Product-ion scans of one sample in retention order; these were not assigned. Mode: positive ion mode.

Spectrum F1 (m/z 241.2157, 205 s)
96.0948: 61 | 97.9808: 64 | 115.0511: 61 | 123.1165: 92 | 133.0876: 61 | 139.0779: 67 | 141.9759: 58 | 143.0686: 56 | 181.0858: 58 | 183.1006: 64 | 199.0814: 56 | 201.0471: 61 | 203.1046: 69 | 207.0978: 69 | 209.0695: 94 | 209.1558: 92 | 211.0665: 64 | 218.9725: 69 | 220.0948: 58 | 222.1555: 78 | 223.1477: 58 | 239.2321: 100

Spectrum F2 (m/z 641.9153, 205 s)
133.0846: 96 | 137.0595: 71 | 201.1119: 53 | 239.1470: 78 | 274.2110: 53 | 281.1083: 49 | 287.1438: 53 | 355.7110: 49 | 361.7207: 51 | 368.7155: 55 | 481.2728: 100 | 505.3694: 53 | 578.3195: 57 | 594.7576: 53 | 624.5081: 53 | 633.8676: 57 | 634.3922: 53 | 635.0756: 51 | 638.6880: 51 | 639.2876: 63 | 639.6833: 51 | 640.2797: 63

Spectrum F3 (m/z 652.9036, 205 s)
133.0855: 53 | 155.0647: 13 | 177.1149: 17 | 265.1573: 14 | 287.1523: 16 | 335.1775: 13 | 349.1916: 14 | 375.1935: 13 | 393.2082: 14 | 437.2310: 15 | 481.2640: 16 | 641.8814: 70 | 642.3864: 23 | 642.8889: 19 | 643.3908: 26 | 644.3600: 36 | 644.8615: 34 | 645.3560: 13 | 650.3992: 98 | 650.8980: 100 | 651.3414: 14 | 651.3991: 25

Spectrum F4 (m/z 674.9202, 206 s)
103.0371: 9 | 133.0860: 32 | 137.0569: 15 | 151.0396: 13 | 261.1319: 9 | 313.0975: 17 | 337.1030: 14 | 349.1857: 19 | 393.2083: 12 | 419.2191: 11 | 437.2347: 18 | 602.3455: 9 | 655.3779: 12 | 663.8947: 54 | 664.3937: 28 | 664.8981: 10 | 665.8996: 11 | 666.3721: 46 | 666.8749: 19 | 672.4121: 100 | 672.9114: 98 | 673.4144: 57

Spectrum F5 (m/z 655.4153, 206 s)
111.0435: 30 | 133.0854: 51 | 135.0466: 20 | 175.0477: 20 | 177.1122: 30 | 199.0994: 41 | 265.1641: 29 | 279.1483: 20 | 302.1897: 23 | 328.2089: 22 | 338.1082: 23 | 393.2086: 26 | 426.8017: 21 | 437.2303: 36 | 644.3511: 34 | 644.8569: 34 | 647.8857: 21 | 648.8830: 23 | 652.3427: 48 | 652.8748: 64 | 653.3740: 73 | 653.8742: 100

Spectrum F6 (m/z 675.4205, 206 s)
99.0427: 13 | 131.0687: 16 | 133.0846: 28 | 261.1216: 13 | 305.1544: 26 | 349.1855: 25 | 365.1309: 23 | 393.2074: 32 | 437.2319: 22 | 438.2351: 12 | 481.2557: 18 | 525.2897: 19 | 637.3271: 14 | 663.8929: 43 | 664.3999: 46 | 664.8952: 34 | 666.3736: 53 | 666.8746: 28 | 672.4110: 100 | 672.9112: 71 | 673.4139: 44 | 673.9074: 30

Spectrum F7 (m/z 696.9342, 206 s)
102.0687: 14 | 113.0589: 17 | 133.0867: 31 | 205.0472: 19 | 261.1360: 16 | 291.1635: 13 | 305.1559: 23 | 349.1883: 13 | 393.2111: 23 | 459.2314: 23 | 481.2620: 19 | 525.2863: 16 | 570.3151: 13 | 685.9077: 25 | 686.4101: 25 | 686.9318: 19 | 687.4247: 13 | 688.3898: 25 | 694.4208: 100 | 694.7026: 13 | 694.9188: 41 | 695.4266: 61

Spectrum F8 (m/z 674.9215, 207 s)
133.0848: 24 | 177.1119: 13 | 217.1076: 14 | 261.1327: 15 | 313.0931: 20 | 327.2069: 25 | 343.0959: 21 | 349.1841: 12 | 393.2108: 23 | 437.2336: 19 | 438.2253: 14 | 481.2585: 16 | 663.8943: 51 | 664.3932: 29 | 664.8887: 18 | 666.3757: 29 | 666.8782: 29 | 667.3831: 28 | 672.3193: 12 | 672.4077: 100 | 672.9135: 80 | 673.4106: 41

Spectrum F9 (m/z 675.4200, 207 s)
113.0574: 15 | 129.0544: 14 | 133.0852: 58 | 151.0401: 19 | 199.0911: 14 | 283.1701: 13 | 305.1566: 20 | 337.1043: 14 | 349.1793: 25 | 376.2053: 13 | 393.2072: 18 | 437.2376: 27 | 569.3299: 14 | 655.3971: 14 | 663.8947: 26 | 664.3950: 18 | 666.3767: 32 | 666.8740: 18 | 667.3901: 14 | 672.4114: 68 | 672.9114: 100 | 673.4124: 20

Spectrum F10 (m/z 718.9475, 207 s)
133.0844: 38 | 243.1246: 18 | 269.1367: 15 | 287.1571: 16 | 327.2042: 20 | 343.1033: 31 | 349.1839: 18 | 375.1932: 29 | 439.2559: 15 | 481.2641: 15 | 507.2870: 16 | 526.3052: 16 | 558.9182: 16 | 677.3677: 17 | 707.9288: 38 | 708.4130: 35 | 708.9314: 16 | 710.4020: 51 | 711.4136: 38 | 716.4335: 93 | 716.9345: 100 | 717.4374: 27

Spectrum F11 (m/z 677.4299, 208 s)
133.0856: 64 | 137.0585: 27 | 177.1107: 22 | 182.0101: 17 | 211.0579: 32 | 221.1383: 17 | 239.1516: 21 | 287.1497: 21 | 313.0909: 25 | 337.1033: 31 | 351.2182: 17 | 365.1344: 36 | 366.1371: 31 | 405.1863: 17 | 655.3885: 27 | 655.8907: 22 | 666.3658: 36 | 674.3632: 18 | 674.8907: 100 | 675.3937: 53 | 675.4615: 17 | 675.8863: 64

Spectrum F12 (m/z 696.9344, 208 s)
133.0854: 32 | 137.0587: 14 | 155.0691: 11 | 221.1379: 15 | 243.1253: 20 | 261.1287: 17 | 305.1574: 15 | 375.2003: 11 | 393.2088: 30 | 409.2250: 11 | 437.2375: 15 | 481.2651: 11 | 677.3987: 11 | 685.9101: 27 | 686.4043: 19 | 686.9084: 12 | 688.3877: 22 | 688.8880: 18 | 689.3901: 20 | 694.4244: 100 | 694.9230: 82 | 695.4281: 33

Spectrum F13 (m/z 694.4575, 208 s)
111.0426: 37 | 133.0874: 41 | 177.1109: 42 | 199.0955: 34 | 203.0735: 29 | 239.1489: 28 | 243.1197: 31 | 305.1559: 47 | 331.1810: 31 | 349.1852: 34 | 393.2087: 38 | 437.2345: 37 | 479.2480: 29 | 481.2565: 33 | 503.2405: 32 | 569.3126: 45 | 683.3781: 34 | 685.9099: 84 | 686.4103: 48 | 686.9156: 72 | 688.3820: 61 | 688.8864: 100

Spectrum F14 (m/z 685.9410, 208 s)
122.0885: 32 | 133.0875: 100 | 165.0543: 34 | 177.1138: 75 | 187.1474: 36 | 243.1244: 38 | 257.1355: 47 | 265.1616: 38 | 331.1655: 32 | 355.1002: 30 | 405.1823: 32 | 454.0865: 32 | 492.4207: 34 | 511.3269: 30 | 513.2618: 31 | 521.1631: 30 | 643.9497: 31 | 664.3602: 32 | 664.6318: 31 | 670.9254: 35 | 677.8972: 40 | 683.0923: 31

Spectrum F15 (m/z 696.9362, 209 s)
113.0568: 21 | 133.0875: 12 | 155.0714: 24 | 177.1111: 19 | 237.1273: 12 | 261.1263: 12 | 270.0903: 13 | 287.1488: 14 | 349.1797: 18 | 393.2119: 22 | 419.2289: 12 | 481.2720: 14 | 525.7368: 13 | 609.9473: 14 | 686.4031: 17 | 688.3897: 19 | 688.8906: 16 | 694.3550: 13 | 694.4211: 100 | 694.9240: 53 | 695.3635: 19 | 695.4285: 26

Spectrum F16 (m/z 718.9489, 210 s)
133.0855: 54 | 239.1489: 11 | 261.1343: 12 | 297.1201: 15 | 305.1571: 17 | 331.1857: 10 | 349.1853: 23 | 419.2258: 13 | 481.2612: 10 | 525.2943: 25 | 569.3106: 21 | 641.5352: 10 | 707.9227: 36 | 708.4209: 20 | 708.9258: 13 | 709.4283: 10 | 709.9205: 14 | 710.3993: 19 | 710.8910: 27 | 716.4361: 100 | 716.9366: 66 | 717.4427: 56

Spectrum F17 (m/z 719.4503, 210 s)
112.0456: 14 | 133.0857: 26 | 177.1118: 13 | 181.0495: 11 | 222.1393: 11 | 327.2021: 12 | 349.1840: 14 | 393.2083: 15 | 461.2275: 11 | 525.2789: 14 | 569.3124: 16 | 667.8903: 10 | 707.9125: 16 | 708.9324: 14 | 710.4006: 12 | 710.8974: 34 | 711.4028: 16 | 712.6346: 11 | 716.4323: 86 | 716.9358: 100 | 717.4413: 47 | 717.9395: 12

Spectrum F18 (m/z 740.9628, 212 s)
111.0427: 13 | 133.0858: 16 | 217.1083: 12 | 261.1252: 18 | 349.1825: 10 | 375.2026: 14 | 389.1833: 11 | 393.2066: 12 | 394.2041: 10 | 437.2364: 24 | 481.2659: 14 | 525.2851: 19 | 725.3746: 10 | 729.9358: 26 | 730.4287: 20 | 730.9531: 11 | 731.4412: 16 | 732.9131: 11 | 738.4486: 100 | 738.9503: 95 | 739.2177: 19 | 739.4532: 46

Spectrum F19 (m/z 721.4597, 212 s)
133.0855: 80 | 193.1097: 28 | 195.1274: 38 | 217.1171: 28 | 245.0824: 30 | 245.1415: 47 | 280.1956: 37 | 291.0515: 31 | 351.2308: 36 | 371.1130: 28 | 371.2509: 28 | 375.2123: 38 | 437.2454: 38 | 481.2658: 51 | 558.6996: 32 | 580.8372: 32 | 636.1682: 37 | 710.9124: 38 | 713.4245: 30 | 718.9106: 86 | 719.4116: 61 | 719.9247: 100

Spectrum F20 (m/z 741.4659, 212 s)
133.0845: 37 | 151.0531: 15 | 194.0862: 15 | 305.1631: 25 | 393.2116: 19 | 437.2359: 22 | 463.2419: 20 | 481.2589: 27 | 525.2924: 24 | 658.3746: 16 | 729.9291: 62 | 730.4353: 33 | 730.9410: 24 | 732.4083: 21 | 732.9214: 18 | 733.4155: 24 | 734.9029: 16 | 738.4487: 80 | 738.9493: 100 | 739.2067: 16 | 739.4525: 52 | 739.9545: 22

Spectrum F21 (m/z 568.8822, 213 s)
133.0859: 50 | 175.0951: 64 | 204.0776: 38 | 205.1582: 36 | 214.2003: 36 | 221.1372: 46 | 327.1205: 46 | 347.7207: 39 | 359.1498: 44 | 395.2271: 38 | 445.9381: 38 | 500.8208: 40 | 547.1897: 38 | 548.2692: 43 | 560.3376: 83 | 560.8370: 51 | 561.3155: 38 | 566.2980: 42 | 566.4269: 100 | 566.8478: 54 | 567.2102: 47 | 567.3065: 82

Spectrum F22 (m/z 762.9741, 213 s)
133.0856: 16 | 177.1103: 19 | 219.1137: 11 | 287.1455: 10 | 305.1581: 13 | 393.2115: 16 | 419.2263: 17 | 423.2316: 10 | 463.2637: 10 | 481.2666: 10 | 525.2963: 10 | 717.7750: 10 | 742.4318: 12 | 751.9497: 20 | 752.4380: 10 | 754.3921: 12 | 754.9219: 13 | 758.5261: 12 | 760.4600: 100 | 760.9611: 95 | 761.3358: 17 | 761.4626: 51

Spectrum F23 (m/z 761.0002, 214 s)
99.0483: 34 | 113.0588: 49 | 133.0853: 96 | 177.1123: 100 | 211.1184: 34 | 243.1229: 59 | 261.1263: 42 | 309.1519: 32 | 325.0863: 32 | 343.1017: 50 | 349.1812: 51 | 350.1595: 34 | 357.1523: 34 | 419.2347: 43 | 507.1990: 32 | 515.1235: 34 | 525.2827: 31 | 526.2946: 36 | 729.4391: 38 | 751.9460: 43 | 758.4139: 43 | 758.5319: 93

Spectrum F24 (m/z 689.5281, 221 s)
133.0887: 70 | 145.1019: 48 | 149.0634: 52 | 153.0634: 50 | 196.1552: 48 | 218.1055: 54 | 230.0596: 50 | 243.1503: 48 | 287.1506: 48 | 288.1022: 48 | 307.1696: 57 | 307.2602: 48 | 309.1962: 87 | 335.1572: 59 | 414.1396: 48 | 439.2682: 67 | 505.8120: 57 | 514.7943: 52 | 637.4377: 52 | 678.9156: 100 | 683.9810: 50 | 687.9645: 52

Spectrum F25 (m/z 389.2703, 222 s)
124.0780: 41 | 149.0232: 100 | 149.0585: 41 | 151.0703: 46 | 167.0655: 38 | 176.1200: 45 | 182.1147: 39 | 195.1160: 80 | 198.1484: 45 | 201.1213: 43 | 216.1544: 45 | 223.0799: 43 | 227.1305: 61 | 257.1737: 39 | 261.0974: 54 | 288.1015: 46 | 308.3381: 46 | 327.1213: 66 | 339.7664: 48 | 353.1935: 50 | 387.1989: 54 | 387.2487: 46

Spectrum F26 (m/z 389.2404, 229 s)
97.0658: 7 | 99.0464: 8 | 139.0521: 12 | 149.0223: 13 | 156.0914: 8 | 167.0871: 9 | 176.0751: 7 | 191.0679: 15 | 195.0652: 7 | 195.1144: 100 | 196.1155: 21 | 198.1456: 13 | 213.1159: 12 | 229.1498: 8 | 240.1524: 8 | 257.0079: 8 | 262.0041: 8 | 294.1020: 8 | 339.1180: 8 | 373.1304: 8 | 387.1387: 12 | 387.2081: 11

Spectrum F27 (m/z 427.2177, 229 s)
137.0735: 68 | 150.1041: 59 | 196.0745: 62 | 199.1768: 62 | 200.1488: 59 | 207.1336: 68 | 213.1396: 62 | 223.9906: 62 | 251.0728: 59 | 258.1329: 68 | 333.2111: 65 | 351.2171: 97 | 354.1229: 62 | 369.1623: 62 | 374.2065: 68 | 393.2257: 65 | 407.2258: 62 | 409.1078: 62 | 411.2115: 65 | 424.2725: 65 | 425.2249: 100 | 425.2697: 81

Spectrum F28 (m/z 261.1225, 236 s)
103.1018: 83 | 144.1098: 72 | 157.0841: 69 | 166.0828: 66 | 167.9172: 66 | 169.0967: 100 | 243.1411: 69 | 259.0998: 83 | 259.2536: 93

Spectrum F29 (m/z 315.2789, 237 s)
105.0328: 7 | 105.0672: 4 | 107.0515: 5 | 118.0885: 4 | 119.0888: 5 | 120.0889: 5 | 141.1300: 4 | 149.0587: 40 | 155.1391: 4 | 193.1568: 4 | 200.2024: 4 | 212.2010: 100 | 213.2033: 16 | 214.2130: 8 | 219.1757: 5 | 240.0663: 4 | 242.1965: 4 | 245.1541: 4 | 255.1564: 4 | 266.0975: 4 | 270.2126: 4 | 292.0667: 4

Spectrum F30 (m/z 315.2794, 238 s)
95.0840: 3 | 105.0322: 5 | 121.0407: 3 | 135.0444: 3 | 149.0246: 3 | 149.0597: 21 | 150.0615: 5 | 165.0901: 3 | 191.1065: 3 | 201.1938: 3 | 202.0548: 3 | 204.0180: 3 | 212.2007: 100 | 212.2583: 3 | 213.2043: 20 | 214.2063: 3 | 215.1355: 3 | 225.0691: 3 | 257.1068: 3 | 279.1586: 3 | 279.2249: 3 | 281.1736: 3

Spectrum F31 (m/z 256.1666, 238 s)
103.0775: 6 | 105.0342: 21 | 109.0997: 3 | 121.0998: 4 | 131.1088: 5 | 135.1114: 4 | 163.0756: 100 | 164.0783: 14 | 165.0834: 3 | 201.1850: 3 | 219.2098: 4 | 229.1348: 4 | 239.1198: 8 | 240.2419: 4 | 245.0950: 4

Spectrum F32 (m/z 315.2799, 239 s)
105.0337: 4 | 135.1183: 3 | 149.0246: 3 | 149.0581: 15 | 212.2016: 100 | 213.2040: 16 | 278.1902: 3

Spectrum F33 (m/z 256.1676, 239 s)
103.0750: 5 | 105.0331: 27 | 106.0436: 2 | 109.1036: 2 | 112.1250: 3 | 117.0925: 3 | 119.0866: 2 | 130.9927: 2 | 135.1206: 2 | 139.1084: 2 | 147.1134: 2 | 149.1314: 3 | 163.0752: 100 | 164.0796: 20 | 178.9200: 3 | 178.9997: 2 | 187.1729: 3 | 219.2080: 2 | 237.1855: 3 | 239.1246: 4 | 247.0817: 3 | 254.1601: 3

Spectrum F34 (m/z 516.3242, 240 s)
119.0910: 9 | 125.1010: 10 | 133.0849: 26 | 180.1560: 10 | 209.1270: 12 | 261.1082: 12 | 262.1135: 10 | 263.0930: 10 | 277.1398: 12 | 278.1992: 12 | 296.1889: 10 | 337.2520: 15 | 462.2649: 100 | 463.2736: 16 | 464.2674: 12 | 465.2584: 17 | 480.2756: 33 | 482.2779: 20 | 492.1867: 12 | 498.2818: 15 | 499.2581: 12 | 499.2924: 18

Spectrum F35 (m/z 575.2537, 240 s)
100.1117: 9 | 131.0701: 8 | 151.0922: 9 | 153.0929: 7 | 167.1066: 8 | 189.1080: 8 | 191.0322: 8 | 236.1577: 8 | 251.0570: 9 | 261.1088: 34 | 262.1100: 19 | 291.1567: 10 | 304.1352: 8 | 337.1041: 100 | 338.1038: 18 | 357.9945: 9 | 365.1964: 8 | 369.1355: 8 | 435.2384: 8 | 514.1539: 9 | 528.0002: 8 | 569.1193: 8

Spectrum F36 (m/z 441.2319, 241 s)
117.0907: 60 | 125.0965: 57 | 139.0568: 65 | 187.0766: 55 | 197.0863: 60 | 217.1171: 55 | 221.1342: 65 | 261.1175: 100 | 265.1090: 55 | 314.6822: 55 | 335.2336: 55 | 347.2389: 57 | 363.2385: 57 | 366.7481: 55 | 372.2744: 65 | 377.6564: 65 | 384.1051: 60 | 413.6622: 55 | 425.2340: 65 | 425.3111: 65 | 432.8194: 57 | 435.3503: 55

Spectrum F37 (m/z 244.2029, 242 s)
105.0330: 13 | 116.0555: 6 | 133.0990: 6 | 147.1161: 6 | 151.0041: 7 | 163.1492: 15 | 167.1168: 6 | 179.1459: 6 | 180.1764: 21 | 181.1579: 11 | 185.1508: 7 | 189.0915: 7 | 198.1841: 21 | 207.1363: 8 | 208.1718: 20 | 209.1568: 11 | 226.1789: 100 | 227.1611: 15 | 227.1816: 20 | 229.1436: 7 | 229.1887: 7 | 230.0504: 7

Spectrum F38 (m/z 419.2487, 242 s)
148.0552: 12 | 171.1064: 10 | 175.0931: 15 | 189.1107: 8 | 210.0681: 8 | 213.1116: 32 | 214.1143: 10 | 227.1284: 53 | 228.1297: 9 | 229.1453: 12 | 231.1229: 38 | 241.1299: 8 | 245.1378: 100 | 246.1422: 27 | 323.1068: 9 | 383.2064: 33 | 384.2054: 8 | 401.2177: 67 | 402.2158: 22 | 413.3063: 10 | 417.1504: 16 | 417.2263: 10

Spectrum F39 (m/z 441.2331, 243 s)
114.0892: 52 | 117.0907: 76 | 119.0799: 34 | 131.0739: 46 | 144.1119: 34 | 145.1329: 35 | 168.1471: 39 | 175.1320: 48 | 179.0660: 32 | 216.1308: 32 | 233.7895: 37 | 259.1585: 34 | 261.1091: 54 | 283.1584: 35 | 303.1510: 35 | 352.3589: 44 | 360.1415: 39 | 389.7323: 37 | 398.2563: 38 | 400.2700: 44 | 425.3148: 100 | 439.3247: 38

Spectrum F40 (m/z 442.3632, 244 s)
107.0881: 45 | 113.0066: 40 | 117.0894: 64 | 125.0945: 42 | 144.0738: 49 | 153.0928: 53 | 175.1354: 100 | 214.1508: 42 | 215.1354: 42 | 219.1548: 40 | 233.1709: 49 | 261.1091: 62 | 293.1455: 43 | 326.1086: 43 | 339.2422: 49 | 341.2115: 42 | 400.2626: 59 | 409.2622: 45 | 425.3080: 98 | 427.2698: 42 | 440.1546: 51 | 440.7387: 49

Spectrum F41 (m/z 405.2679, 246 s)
120.0823: 10 | 125.0973: 9 | 130.0886: 10 | 160.0658: 10 | 171.1001: 22 | 175.0924: 9 | 176.1199: 11 | 189.1134: 22 | 209.0810: 10 | 217.1423: 94 | 219.1784: 11 | 223.1297: 10 | 227.1295: 24 | 231.1638: 9 | 245.1381: 80 | 246.1425: 25 | 270.1503: 10 | 273.1782: 9 | 369.2246: 13 | 370.2311: 26 | 387.2379: 100 | 388.2399: 41

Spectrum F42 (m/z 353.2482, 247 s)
121.1084: 49 | 127.1126: 40 | 143.0828: 41 | 151.0726: 45 | 165.0926: 40 | 165.1309: 40 | 178.0831: 45 | 182.1199: 41 | 183.0979: 41 | 198.1064: 40 | 221.0840: 38 | 267.1166: 40 | 268.9002: 49 | 269.1578: 45 | 287.2010: 38 | 290.0754: 38 | 293.2093: 38 | 308.2507: 38 | 321.1302: 40 | 321.1610: 40 | 333.2250: 38 | 351.2072: 100

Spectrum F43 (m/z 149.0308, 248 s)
105.0358: 10 | 109.0620: 11 | 121.0282: 100 | 122.0313: 15 | 130.0070: 8

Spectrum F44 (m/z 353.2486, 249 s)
105.0733: 31 | 116.0685: 24 | 119.0852: 27 | 168.9803: 25 | 191.1091: 29 | 218.1583: 26 | 220.1362: 25 | 222.0547: 36 | 227.1048: 24 | 239.0230: 31 | 271.1578: 29 | 282.1493: 26 | 288.2026: 29 | 318.2119: 27 | 333.1729: 25 | 333.2001: 24 | 335.8382: 27 | 351.1727: 36 | 351.2133: 100

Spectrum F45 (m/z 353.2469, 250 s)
105.0692: 69 | 144.0763: 75 | 165.1284: 66 | 167.0629: 72 | 193.1263: 50 | 211.0896: 59 | 223.1612: 69 | 224.0799: 59 | 240.1555: 62 | 245.1478: 69 | 263.1768: 62 | 264.1518: 62 | 287.1169: 62 | 289.1620: 75 | 291.1873: 75 | 311.0882: 84 | 333.2128: 59 | 351.1101: 66 | 351.1819: 100 | 351.2115: 94

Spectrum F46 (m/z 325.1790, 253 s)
109.1014: 22 | 111.0811: 13 | 122.0335: 13 | 135.1182: 12 | 149.0208: 19 | 163.0070: 13 | 177.0526: 13 | 178.1309: 14 | 181.1607: 12 | 195.1401: 12 | 220.1361: 13 | 225.1197: 12 | 241.1547: 12 | 247.2354: 13 | 267.2691: 17 | 268.2684: 13 | 273.1815: 12 | 285.2796: 100 | 286.2781: 23 | 297.0676: 16 | 303.2894: 23 | 309.1764: 12

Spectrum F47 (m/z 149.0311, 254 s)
105.0331: 10 | 107.0799: 6 | 109.1014: 6 | 121.0282: 100 | 122.0363: 12 | 131.9935: 7 | 138.9982: 7 | 147.1186: 7

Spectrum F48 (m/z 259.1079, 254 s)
93.0746: 32 | 99.0780: 30 | 103.0765: 33 | 117.0906: 29 | 137.0548: 26 | 142.0715: 26 | 151.0604: 36 | 167.1451: 26 | 177.1478: 26 | 180.0679: 29 | 191.1063: 29 | 193.1649: 37 | 201.1809: 19 | 207.1393: 27 | 209.1107: 25 | 240.1986: 29 | 257.2498: 100

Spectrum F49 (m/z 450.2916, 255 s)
105.0733: 5 | 109.0662: 4 | 114.0765: 4 | 121.0603: 4 | 125.0958: 5 | 145.1019: 5 | 158.0723: 5 | 227.1275: 43 | 228.1329: 8 | 245.1385: 100 | 245.1826: 4 | 246.1424: 13 | 326.1877: 4 | 336.2354: 4 | 353.1919: 4 | 392.2119: 4 | 397.2248: 29 | 398.2210: 10 | 406.2674: 4 | 415.2320: 52 | 416.2303: 6 | 432.3274: 4

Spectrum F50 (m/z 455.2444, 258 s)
129.0905: 59 | 133.0899: 51 | 145.0659: 54 | 166.0878: 51 | 173.0805: 54 | 176.0936: 56 | 199.1319: 100 | 207.1050: 64 | 211.0895: 56 | 228.1546: 67 | 261.1841: 54 | 266.1686: 54 | 267.1219: 59 | 319.1133: 56 | 324.1621: 62 | 354.3062: 56 | 368.2307: 54 | 387.1113: 56 | 405.2484: 59 | 411.2375: 69 | 416.2689: 56 | 424.2015: 54

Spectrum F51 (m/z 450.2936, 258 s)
97.1012: 13 | 107.0832: 8 | 153.0905: 6 | 171.1000: 9 | 176.0092: 6 | 227.1270: 57 | 228.1342: 15 | 229.1300: 9 | 234.0908: 5 | 245.1400: 38 | 246.1396: 7 | 251.1271: 6 | 255.7917: 8 | 317.6623: 6 | 397.2181: 25 | 406.9169: 6 | 412.2643: 6 | 415.2328: 100 | 416.2361: 29 | 417.2367: 8 | 433.2465: 7 | 450.2931: 11

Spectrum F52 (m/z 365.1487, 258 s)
120.0823: 69 | 154.1204: 72 | 163.0756: 66 | 164.0775: 84 | 227.1587: 69 | 236.1607: 81 | 241.1023: 69 | 248.0795: 72 | 251.1578: 69 | 259.1734: 69 | 275.1930: 69 | 281.0949: 63 | 299.0219: 72 | 302.1931: 66 | 305.2422: 69 | 307.1958: 81 | 309.2149: 69 | 312.1656: 66 | 317.1275: 63 | 349.2275: 75 | 362.3289: 81 | 363.2177: 100

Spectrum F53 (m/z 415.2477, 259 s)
95.0840: 24 | 97.1011: 18 | 125.0955: 18 | 126.1037: 18 | 145.1019: 18 | 156.0069: 17 | 167.0732: 18 | 171.0987: 29 | 189.1136: 49 | 200.1685: 17 | 212.1307: 17 | 227.1275: 100 | 228.1333: 18 | 262.0942: 19 | 304.6728: 17 | 314.2380: 18 | 361.2531: 17 | 379.2422: 30 | 397.2226: 46 | 398.2336: 19 | 401.2151: 19 | 413.2962: 25

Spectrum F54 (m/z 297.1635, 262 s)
107.0492: 100 | 108.0507: 13 | 109.0557: 10 | 113.1335: 9 | 113.9597: 9 | 123.0480: 9 | 123.1164: 8 | 125.0898: 8 | 131.1155: 9 | 133.0630: 16 | 139.1107: 15 | 145.1257: 8 | 221.2199: 8 | 239.2369: 13 | 257.2480: 68 | 258.2482: 17 | 262.1005: 9 | 275.2570: 21 | 276.0870: 8 | 277.2160: 15 | 295.1501: 10 | 297.1636: 12

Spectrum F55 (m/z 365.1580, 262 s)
105.0345: 78 | 106.0680: 74 | 125.1054: 70 | 135.0835: 82 | 147.1229: 96 | 164.0812: 63 | 171.1060: 74 | 219.0887: 63 | 221.0514: 70 | 283.1418: 93 | 286.0834: 74 | 303.1927: 74 | 328.2303: 74 | 331.1905: 74 | 347.1869: 100 | 362.3228: 85 | 363.2074: 93 | 363.3287: 70

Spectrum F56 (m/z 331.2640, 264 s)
105.0338: 7 | 107.0871: 7 | 113.0974: 10 | 121.1026: 10 | 135.1174: 7 | 139.1135: 10 | 147.1162: 9 | 149.0590: 38 | 150.0646: 10 | 155.1066: 16 | 157.1227: 14 | 165.1266: 12 | 183.1376: 11 | 185.1186: 11 | 203.1273: 20 | 265.2127: 6 | 271.2286: 6 | 277.2175: 49 | 293.2102: 11 | 294.2143: 15 | 295.2266: 100 | 296.2287: 20

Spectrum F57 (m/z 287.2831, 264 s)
111.0816: 5 | 113.0659: 4 | 114.0638: 5 | 133.1012: 5 | 134.0918: 5 | 139.0756: 5 | 150.1016: 4 | 170.0467: 5 | 171.1220: 4 | 181.9939: 4 | 183.0979: 5 | 198.1540: 5 | 199.1459: 5 | 217.1991: 4 | 226.2164: 100 | 227.2151: 14 | 233.1548: 5 | 240.2323: 9 | 268.1835: 5 | 270.2421: 13 | 271.2462: 8 | 285.2825: 7

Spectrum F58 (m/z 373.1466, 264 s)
105.0712: 52 | 124.0514: 55 | 153.0216: 59 | 171.0281: 57 | 181.0136: 52 | 199.0281: 84 | 199.1375: 52 | 237.0997: 52 | 267.0670: 75 | 268.0370: 52 | 268.0749: 64 | 270.2400: 75 | 282.0905: 55 | 296.1068: 70 | 297.0415: 52 | 297.0792: 82 | 298.1081: 57 | 309.1485: 55 | 314.0794: 89 | 315.0865: 100 | 327.0486: 64 | 341.0633: 80

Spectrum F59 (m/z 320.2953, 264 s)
95.0472: 7 | 99.1057: 7 | 113.9683: 7 | 118.0841: 6 | 158.0849: 5 | 203.1357: 6 | 221.0308: 7 | 236.1699: 7 | 243.1379: 7 | 252.8400: 6 | 265.2548: 6 | 272.2556: 6 | 274.2207: 6 | 318.2635: 11 | 318.2994: 100 | 318.3537: 7

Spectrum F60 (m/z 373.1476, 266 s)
124.9854: 58 | 125.0566: 44 | 141.0686: 44 | 190.1183: 46 | 200.2079: 46 | 203.0876: 44 | 215.1471: 48 | 226.0993: 44 | 251.0539: 44 | 267.0829: 44 | 283.1053: 48 | 291.2110: 46 | 307.0930: 48 | 313.0669: 75 | 316.0931: 48 | 327.0503: 71 | 328.0577: 67 | 340.2980: 46 | 341.0612: 52 | 343.0772: 100 | 353.1920: 52 | 371.1569: 56

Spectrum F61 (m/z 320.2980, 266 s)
105.0346: 6 | 121.0625: 6 | 122.0863: 6 | 159.0989: 7 | 229.2431: 7 | 239.1706: 7 | 288.2567: 6 | 291.1941: 6 | 295.0848: 6 | 301.1090: 6 | 301.1918: 5 | 302.2651: 5 | 317.9389: 5 | 318.2998: 100

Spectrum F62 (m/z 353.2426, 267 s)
115.0618: 47 | 117.0774: 41 | 125.1322: 34 | 133.1037: 39 | 134.0665: 34 | 151.0971: 37 | 162.9665: 36 | 167.1035: 32 | 184.0623: 36 | 192.0944: 39 | 193.1180: 37 | 208.0991: 44 | 223.1523: 36 | 224.1454: 37 | 279.2348: 34 | 283.1019: 34 | 308.2613: 37 | 313.0972: 36 | 313.1570: 32 | 339.0961: 32 | 351.1780: 49 | 351.2160: 100

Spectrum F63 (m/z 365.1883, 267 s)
109.0641: 62 | 119.0887: 56 | 133.0257: 56 | 133.1060: 74 | 135.0421: 50 | 161.0988: 47 | 167.0666: 56 | 177.1240: 65 | 193.0849: 68 | 197.0640: 56 | 221.1461: 65 | 239.0845: 56 | 243.0883: 56 | 245.0886: 56 | 247.0701: 100 | 264.0968: 59 | 268.0468: 62 | 275.1138: 56 | 289.1992: 59 | 312.2183: 74 | 342.1856: 65 | 363.1718: 91

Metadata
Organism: Homo sapiens
Acquired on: maXis
Material: skin swab
Study: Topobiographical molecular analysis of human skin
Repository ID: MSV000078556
